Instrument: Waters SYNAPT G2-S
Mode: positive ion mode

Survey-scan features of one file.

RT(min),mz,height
4.04,499.2198,5.6e3
4.04,586.3199,5.4e3
4.04,531.2456,5.4e3
4.04,547.2199,5.3e3
4.04,507.2462,5.3e3
4.04,476.2729,5.1e3
4.04,487.2772,4.6e3
4.04,588.3381,4.3e3
4.04,343.0440,4.1e3
4.04,501.2347,3.9e3
4.04,523.2200,3.9e3
4.04,305.0136,3.1e3
4.04,320.9875,2.9e3
4.04,267.0578,2.8e3
4.04,576.3398,2.6e3
4.04,546.2933,2.5e3
4.04,530.2027,2.5e3
4.04,724.1003,1.8e3
4.04,327.0671,1.7e3
4.04,288.2164,1.6e3
4.04,220.1327,1.4e3
4.04,221.0842,1.4e3
4.04,634.1926,1.4e3
4.04,642.3585,1.4e3
4.04,599.4394,1.4e3
4.04,282.2784,1.1e3
4.10,548.3082,6.0e3
4.10,503.2522,5.9e3
4.10,485.2603,5.4e3
4.10,527.0918,3.2e3
4.10,708.1255,2.1e3
4.10,532.3343,2.0e3
4.10,687.3134,1.9e3
4.18,166.0730,3.5e3
4.18,452.2775,2.8e3
4.18,572.3719,2.2e3
4.18,541.2820,1.3e3
4.18,608.2276,1.3e3
4.18,551.6298,1.3e3
4.18,354.2508,1.0e3
4.18,539.2412,9.2e2
4.24,632.4033,6.0e3
4.24,503.3302,5.2e3
4.24,558.2451,3.1e3
4.24,596.3318,2.0e3
4.24,167.0856,2.0e3
4.24,414.2680,1.9e3
4.24,522.2711,1.8e3
4.24,194.1081,1.6e3
4.24,540.3649,1.6e3
4.24,497.2637,1.5e3
4.24,552.2776,1.4e3
4.24,251.1789,1.2e3
4.24,156.0926,1.1e3
4.24,520.2294,9.0e2
4.33,462.3549,6.7e3
4.33,293.2255,4.8e3
4.33,500.2900,4.6e3
4.33,352.1570,4.0e3
4.33,420.2189,4.0e3
4.33,179.0853,4.0e3
4.33,254.1174,3.5e3
4.33,395.2541,3.5e3
4.33,411.2281,3.1e3
4.33,430.2420,2.9e3
4.33,558.2548,2.1e3
4.33,625.5185,1.9e3
4.33,239.1790,1.8e3
4.33,444.2554,1.4e3
4.33,185.0957,1.3e3
4.33,408.2179,1.1e3
4.33,380.1882,9.6e2
4.33,105.0695,7.8e2
4.39,193.1011,1.5e3
4.39,321.2480,1.3e3
4.39,463.2152,1.3e3
4.39,215.1419,1.1e3
4.39,281.1897,1.0e3
4.47,120.0192,7.3e3
4.47,690.2810,4.3e3
4.47,198.9674,2.9e3
4.47,135.0666,2.4e3
4.47,137.3065,2.1e3
4.47,598.3320,1.9e3
4.47,137.3183,1.8e3
4.47,137.3509,1.7e3
4.47,846.5282,1.3e3
4.47,200.9651,1.2e3
4.47,505.3071,1.1e3
4.47,174.9922,7.3e2
4.53,235.0134,5.2e3
4.53,506.2616,3.0e3
4.53,779.1474,2.7e3
4.53,137.1094,2.2e3
4.53,137.0768,2.2e3
4.53,616.3431,2.2e3
4.53,808.5097,1.9e3
4.53,137.3417,1.8e3
4.53,822.5354,1.3e3
4.59,137.2061,2.4e3
